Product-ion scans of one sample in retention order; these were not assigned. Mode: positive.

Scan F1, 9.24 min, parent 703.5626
> ion 129.061: 187
> ion 179.111: 129
> ion 184.074: 999
> ion 269.130: 125
> ion 282.277: 289
> ion 385.154: 133
> ion 433.293: 137
> ion 451.227: 139
> ion 563.496: 187
> ion 564.492: 131

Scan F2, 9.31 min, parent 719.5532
> ion 55.951: 90
> ion 184.071: 999
> ion 255.162: 93
> ion 366.407: 79
> ion 420.165: 88
> ion 575.505: 170
> ion 575.578: 79
> ion 577.521: 127
> ion 578.519: 157
> ion 579.529: 137

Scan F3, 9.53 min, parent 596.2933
> ion 87.042: 129
> ion 89.060: 140
> ion 209.080: 134
> ion 311.294: 136
> ion 315.303: 117
> ion 340.350: 134
> ion 398.061: 121
> ion 497.280: 144
> ion 537.317: 144
> ion 596.291: 999

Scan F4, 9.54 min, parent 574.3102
> ion 116.017: 239
> ion 291.103: 184
> ion 403.204: 303
> ion 404.200: 198
> ion 445.205: 278
> ion 515.323: 188
> ion 537.075: 184
> ion 537.309: 999
> ion 543.272: 273
> ion 544.280: 186

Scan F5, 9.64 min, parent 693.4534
> ion 117.098: 137
> ion 143.110: 155
> ion 437.205: 170
> ion 505.354: 153
> ion 506.332: 139
> ion 551.505: 187
> ion 563.368: 147
> ion 691.438: 195
> ion 691.484: 193
> ion 693.449: 999

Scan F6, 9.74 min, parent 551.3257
> ion 87.042: 59
> ion 89.060: 63
> ion 107.084: 69
> ion 135.971: 60
> ion 145.069: 62
> ion 251.098: 64
> ion 264.263: 118
> ion 509.259: 60
> ion 549.313: 76
> ion 551.325: 999

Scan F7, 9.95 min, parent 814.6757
> ion 112.092: 81
> ion 184.072: 999
> ion 252.268: 91
> ion 264.267: 208
> ion 616.597: 190
> ion 617.614: 177
> ion 634.617: 110
> ion 635.622: 85
> ion 796.660: 103
> ion 797.664: 82

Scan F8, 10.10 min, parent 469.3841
> ion 135.112: 106
> ion 249.098: 117
> ion 311.295: 121
> ion 317.760: 113
> ion 319.819: 122
> ion 368.352: 130
> ion 428.786: 134
> ion 454.302: 122
> ion 466.531: 122
> ion 469.385: 999

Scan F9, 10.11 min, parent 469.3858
> ion 184.894: 96
> ion 185.155: 108
> ion 198.154: 116
> ion 241.110: 106
> ion 259.134: 138
> ion 381.146: 120
> ion 451.324: 108
> ion 465.111: 136
> ion 467.369: 106
> ion 469.383: 999

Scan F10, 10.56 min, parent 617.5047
> ion 133.114: 553
> ion 264.281: 606
> ion 313.315: 598
> ion 434.883: 571
> ion 449.345: 553
> ion 475.978: 580
> ion 573.400: 616
> ion 574.558: 633
> ion 615.579: 883
> ion 617.497: 999

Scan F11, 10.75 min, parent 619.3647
> ion 206.894: 291
> ion 264.266: 403
> ion 393.962: 302
> ion 413.975: 288
> ion 455.980: 273
> ion 477.991: 248
> ion 540.000: 999
> ion 558.023: 487
> ion 573.352: 230
> ion 619.366: 386

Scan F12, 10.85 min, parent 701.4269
> ion 169.042: 104
> ion 184.070: 112
> ion 196.868: 125
> ion 197.899: 119
> ion 264.266: 148
> ion 282.285: 105
> ion 563.500: 128
> ion 646.358: 128
> ion 698.950: 107
> ion 701.429: 999

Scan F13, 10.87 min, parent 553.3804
> ion 269.240: 195
> ion 298.346: 210
> ion 313.178: 999
> ion 314.178: 408
> ion 315.181: 210
> ion 437.307: 267
> ion 550.624: 456
> ion 551.511: 192
> ion 551.626: 393
> ion 553.384: 386

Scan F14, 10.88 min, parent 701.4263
> ion 183.058: 94
> ion 184.072: 152
> ion 233.171: 104
> ion 341.185: 122
> ion 439.200: 94
> ion 445.220: 96
> ion 555.373: 103
> ion 563.501: 103
> ion 698.945: 145
> ion 701.422: 999

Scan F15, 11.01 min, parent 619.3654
> ion 438.397: 237
> ion 475.995: 401
> ion 477.973: 373
> ion 478.976: 240
> ion 540.003: 999
> ion 554.382: 305
> ion 558.026: 478
> ion 573.355: 287
> ion 617.540: 401
> ion 619.362: 521

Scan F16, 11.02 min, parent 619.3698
> ion 125.124: 317
> ion 273.203: 265
> ion 393.983: 317
> ion 455.974: 265
> ion 477.989: 679
> ion 540.004: 892
> ion 541.037: 361
> ion 563.431: 265
> ion 616.590: 254
> ion 619.361: 999

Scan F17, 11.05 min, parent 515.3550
> ion 96.922: 127
> ion 133.089: 109
> ion 256.272: 140
> ion 279.066: 147
> ion 283.267: 164
> ion 311.882: 122
> ion 363.779: 133
> ion 380.130: 120
> ion 469.314: 111
> ion 515.358: 999

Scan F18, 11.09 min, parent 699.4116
> ion 99.083: 128
> ion 127.151: 139
> ion 138.129: 124
> ion 158.985: 118
> ion 264.267: 168
> ion 371.177: 147
> ion 564.681: 136
> ion 605.562: 157
> ion 643.522: 157
> ion 699.416: 999

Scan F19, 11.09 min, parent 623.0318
> ion 371.972: 249
> ion 393.968: 377
> ion 413.980: 245
> ion 475.990: 307
> ion 477.997: 247
> ion 540.009: 999
> ion 619.369: 412
> ion 620.379: 238
> ion 621.416: 240
> ion 623.034: 822

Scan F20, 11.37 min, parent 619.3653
> ion 393.970: 460
> ion 396.961: 252
> ion 413.989: 320
> ion 477.985: 699
> ion 515.328: 348
> ion 526.625: 280
> ion 540.004: 516
> ion 558.017: 519
> ion 585.780: 248
> ion 619.365: 999

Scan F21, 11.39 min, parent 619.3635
> ion 331.951: 391
> ion 413.980: 430
> ion 457.975: 473
> ion 475.990: 404
> ion 477.982: 434
> ion 540.003: 999
> ion 546.035: 387
> ion 558.011: 578
> ion 573.347: 408
> ion 619.360: 721

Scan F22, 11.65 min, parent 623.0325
> ion 334.962: 460
> ion 373.973: 465
> ion 413.971: 533
> ion 415.985: 460
> ion 540.000: 999
> ion 558.021: 523
> ion 619.369: 758
> ion 619.600: 434
> ion 621.356: 471
> ion 623.035: 967

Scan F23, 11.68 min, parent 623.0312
> ion 117.087: 247
> ion 413.966: 309
> ion 415.978: 480
> ion 477.991: 421
> ion 540.003: 999
> ion 558.017: 788
> ion 619.388: 258
> ion 620.377: 334
> ion 623.022: 603
> ion 623.032: 919

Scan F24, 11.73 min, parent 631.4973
> ion 90.977: 223
> ion 261.223: 211
> ion 393.069: 182
> ion 409.679: 182
> ion 474.315: 999
> ion 504.276: 182
> ion 530.379: 628
> ion 531.386: 350
> ion 586.438: 591
> ion 591.466: 185

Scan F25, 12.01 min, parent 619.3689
> ion 87.043: 300
> ion 89.048: 285
> ion 295.906: 274
> ion 331.946: 340
> ion 387.000: 296
> ion 415.960: 274
> ion 475.987: 311
> ion 477.975: 271
> ion 540.006: 465
> ion 619.371: 999

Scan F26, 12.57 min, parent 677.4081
> ion 230.981: 131
> ion 289.197: 164
> ion 359.147: 151
> ion 366.364: 159
> ion 422.236: 144
> ion 513.798: 146
> ion 558.488: 141
> ion 560.487: 167
> ion 561.520: 141
> ion 677.402: 999

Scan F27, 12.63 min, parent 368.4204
> ion 51.980: 128
> ion 132.980: 90
> ion 267.263: 128
> ion 268.300: 98
> ion 283.257: 86
> ion 302.856: 102
> ion 324.318: 79
> ion 349.314: 88
> ion 366.127: 112
> ion 368.424: 999

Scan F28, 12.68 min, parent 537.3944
> ion 256.266: 149
> ion 264.267: 876
> ion 265.056: 84
> ion 265.270: 213
> ion 266.264: 82
> ion 282.276: 386
> ion 283.277: 105
> ion 311.295: 96
> ion 369.211: 100
> ion 537.392: 999

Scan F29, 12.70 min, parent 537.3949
> ion 252.263: 60
> ion 256.262: 58
> ion 264.267: 191
> ion 265.270: 95
> ion 282.279: 121
> ion 283.281: 35
> ion 284.295: 32
> ion 311.327: 30
> ion 369.211: 41
> ion 537.394: 999

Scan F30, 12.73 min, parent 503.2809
> ion 172.069: 126
> ion 342.196: 122
> ion 399.225: 149
> ion 400.276: 128
> ion 457.277: 128
> ion 458.280: 194
> ion 501.300: 130
> ion 501.343: 284
> ion 501.375: 194
> ion 503.281: 999

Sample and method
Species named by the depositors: Homo sapiens
Instrument: maXis
Preparation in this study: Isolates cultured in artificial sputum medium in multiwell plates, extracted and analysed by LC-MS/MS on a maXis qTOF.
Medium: artificial sputum medium
Material: culture
Title: CF Strains ASM Media
